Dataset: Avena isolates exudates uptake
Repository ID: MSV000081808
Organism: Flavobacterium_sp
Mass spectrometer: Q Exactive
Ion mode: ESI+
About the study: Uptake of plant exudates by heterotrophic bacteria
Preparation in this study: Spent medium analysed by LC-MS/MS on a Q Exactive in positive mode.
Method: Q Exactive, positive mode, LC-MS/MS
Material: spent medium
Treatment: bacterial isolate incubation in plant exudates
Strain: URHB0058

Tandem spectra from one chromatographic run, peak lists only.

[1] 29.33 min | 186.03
```text
88.022	1.000
163.018	0.771
181.029	0.519
83.086	0.107
77.889	0.061
82.117	0.058
```

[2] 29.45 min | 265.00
```text
241.988	1.000
265.004	0.846
223.977	0.366
256.004	0.231
208.826	0.029
237.875	0.024
125.073	0.022
```

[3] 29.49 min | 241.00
```text
232.004	1.000
213.994	0.666
223.978	0.360
167.805	0.195
91.872	0.157
83.074	0.143
75.931	0.141
```

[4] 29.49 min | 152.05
```text
152.048	1.000
59.074	0.402
58.066	0.306
116.109	0.024
50.039	0.016
```

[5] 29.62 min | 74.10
```text
74.097	1.000
53.092	0.013
```

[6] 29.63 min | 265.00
```text
241.988	1.000
223.977	0.352
256.005	0.198
249.970	0.023
```

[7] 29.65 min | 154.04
```text
58.066	1.000
59.074	0.930
84.095	0.196
73.963	0.186
```

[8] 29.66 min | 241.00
```text
241.004	1.000
232.004	0.220
213.993	0.202
223.978	0.186
66.074	0.040
166.815	0.038
87.954	0.037
```

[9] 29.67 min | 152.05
```text
152.048	1.000
59.074	0.296
58.066	0.258
69.897	0.017
```

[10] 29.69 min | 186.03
```text
88.022	1.000
163.019	0.950
181.030	0.779
83.087	0.127
```

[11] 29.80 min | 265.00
```text
241.988	1.000
223.977	0.348
256.004	0.254
242.013	0.038
192.149	0.027
138.182	0.022
```

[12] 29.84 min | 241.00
```text
241.004	1.000
213.993	0.306
232.004	0.220
223.977	0.097
134.002	0.045
88.054	0.044
```

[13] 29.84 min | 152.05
```text
152.048	1.000
59.074	0.383
58.066	0.267
128.997	0.025
126.859	0.019
```

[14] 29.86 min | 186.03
```text
88.022	1.000
163.019	0.632
181.029	0.468
83.086	0.094
128.954	0.086
51.034	0.048
```

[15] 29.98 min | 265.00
```text
241.988	1.000
265.004	0.820
223.977	0.354
256.005	0.209
214.976	0.031
```

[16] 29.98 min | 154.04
```text
59.074	1.000
58.066	0.763
134.375	0.191
81.131	0.181
59.639	0.179
90.497	0.167
84.276	0.164
58.569	0.163
65.688	0.157
55.841	0.153
52.273	0.140
```

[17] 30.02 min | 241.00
```text
241.004	1.000
213.993	0.216
232.004	0.092
223.977	0.055
```

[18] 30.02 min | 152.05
```text
152.048	1.000
59.074	0.339
58.066	0.290
129.631	0.018
50.601	0.014
```

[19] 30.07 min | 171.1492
```text
89.072	1.000
171.150	0.872
72.045	0.502
83.086	0.038
66.976	0.024
```

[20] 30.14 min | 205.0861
```text
149.024	1.000
116.053	0.209
57.071	0.200
80.069	0.036
```

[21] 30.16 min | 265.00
```text
241.988	1.000
223.978	0.328
256.004	0.199
124.155	0.029
80.017	0.021
57.081	0.020
```

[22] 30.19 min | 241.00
```text
241.004	1.000
232.004	0.288
213.993	0.218
223.977	0.104
150.053	0.045
70.921	0.034
```

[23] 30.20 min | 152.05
```text
152.048	1.000
59.074	0.344
58.066	0.222
136.973	0.021
65.982	0.016
```

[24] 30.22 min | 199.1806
```text
74.097	1.000
100.076	0.235
69.071	0.231
111.117	0.214
199.181	0.211
175.986	0.112
55.055	0.023
```

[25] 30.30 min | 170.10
```text
89.072	1.000
170.097	0.725
72.045	0.619
83.086	0.101
92.051	0.093
```

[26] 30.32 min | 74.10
```text
74.097	1.000
62.387	0.017
51.618	0.015
```

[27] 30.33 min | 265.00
```text
241.988	1.000
265.004	0.902
223.977	0.361
256.003	0.257
249.223	0.032
253.145	0.030
108.088	0.028
160.841	0.026
56.894	0.023
```

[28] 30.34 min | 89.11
```text
72.082	1.000
70.066	0.639
72.045	0.433
71.069	0.109
```

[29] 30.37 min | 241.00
```text
241.004	1.000
213.992	0.274
232.003	0.115
223.978	0.101
```

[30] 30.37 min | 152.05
```text
152.048	1.000
59.074	0.315
58.066	0.260
101.117	0.017
65.947	0.017
77.881	0.014
```

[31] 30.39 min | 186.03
```text
88.022	1.000
163.018	0.819
181.029	0.551
83.087	0.072
87.887	0.063
76.063	0.059
145.109	0.057
54.977	0.056
```

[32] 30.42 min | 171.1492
```text
89.072	1.000
171.150	0.833
72.045	0.558
83.086	0.127
69.998	0.024
```

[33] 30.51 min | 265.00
```text
241.988	1.000
223.978	0.353
256.004	0.275
196.965	0.034
```

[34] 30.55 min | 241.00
```text
213.993	1.000
232.004	0.809
223.977	0.361
105.873	0.189
214.209	0.173
201.996	0.163
121.145	0.156
```

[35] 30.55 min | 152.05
```text
152.048	1.000
59.074	0.330
58.066	0.328
137.129	0.020
69.984	0.018
```

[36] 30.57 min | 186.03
```text
88.022	1.000
163.018	0.821
181.029	0.662
128.954	0.095
83.087	0.081
164.021	0.057
```

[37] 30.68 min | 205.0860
```text
149.024	1.000
57.071	0.227
116.053	0.161
56.940	0.033
```

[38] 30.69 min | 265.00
```text
241.988	1.000
265.004	0.711
223.977	0.346
256.003	0.243
115.984	0.029
129.166	0.025
```

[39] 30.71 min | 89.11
```text
72.082	1.000
70.066	0.665
72.045	0.565
71.069	0.046
```

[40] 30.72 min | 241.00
```text
241.004	1.000
213.993	0.184
232.004	0.171
141.952	0.047
107.126	0.046
73.003	0.046
84.099	0.042
209.262	0.042
107.978	0.039
```

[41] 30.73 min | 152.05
```text
152.048	1.000
59.074	0.319
58.066	0.266
121.888	0.018
89.061	0.016
```

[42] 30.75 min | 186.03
```text
88.022	1.000
163.018	0.925
181.030	0.648
128.954	0.096
83.086	0.093
119.105	0.059
```

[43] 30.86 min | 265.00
```text
241.988	1.000
265.004	0.781
223.978	0.448
256.003	0.248
57.939	0.030
51.910	0.022
```

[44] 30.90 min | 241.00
```text
241.004	1.000
213.993	0.243
232.005	0.218
223.977	0.056
93.899	0.045
```

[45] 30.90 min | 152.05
```text
152.048	1.000
59.074	0.277
58.066	0.269
115.949	0.020
64.066	0.014
```

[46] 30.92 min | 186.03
```text
163.019	1.000
88.022	0.779
181.029	0.551
83.086	0.094
154.976	0.063
131.167	0.062
90.114	0.060
63.014	0.055
```

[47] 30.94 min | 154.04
```text
59.074	1.000
58.066	0.648
130.640	0.160
99.844	0.144
66.576	0.109
```

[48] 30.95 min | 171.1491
```text
89.072	1.000
171.150	0.834
72.045	0.500
83.086	0.108
```

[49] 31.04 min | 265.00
```text
241.988	1.000
223.978	0.372
256.004	0.305
162.008	0.037
163.894	0.034
196.968	0.034
```

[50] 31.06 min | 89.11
```text
72.082	1.000
70.066	0.854
72.045	0.676
71.070	0.115
```

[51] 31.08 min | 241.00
```text
232.004	1.000
213.993	0.737
64.074	0.167
107.975	0.165
53.978	0.144
```

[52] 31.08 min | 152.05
```text
152.048	1.000
59.074	0.382
58.066	0.277
116.920	0.021
100.091	0.019
130.957	0.018
56.901	0.017
```

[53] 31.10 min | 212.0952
```text
212.096	1.000
88.077	0.150
90.092	0.147
63.706	0.035
```

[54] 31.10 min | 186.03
```text
88.022	1.000
163.019	0.780
181.029	0.575
83.086	0.095
128.953	0.069
174.944	0.054
57.070	0.042
51.911	0.039
```

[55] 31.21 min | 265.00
```text
241.988	1.000
223.977	0.300
256.004	0.179
86.059	0.027
```

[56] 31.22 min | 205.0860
```text
149.024	1.000
57.071	0.191
116.054	0.104
75.007	0.040
```

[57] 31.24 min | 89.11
```text
72.082	1.000
72.045	0.722
70.066	0.696
71.070	0.122
```

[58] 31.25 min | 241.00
```text
213.992	1.000
232.004	0.624
223.977	0.308
```

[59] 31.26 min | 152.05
```text
152.048	1.000
59.074	0.404
58.066	0.286
50.921	0.016
```

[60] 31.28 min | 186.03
```text
163.018	1.000
88.022	0.949
181.029	0.783
83.086	0.089
75.963	0.060
```
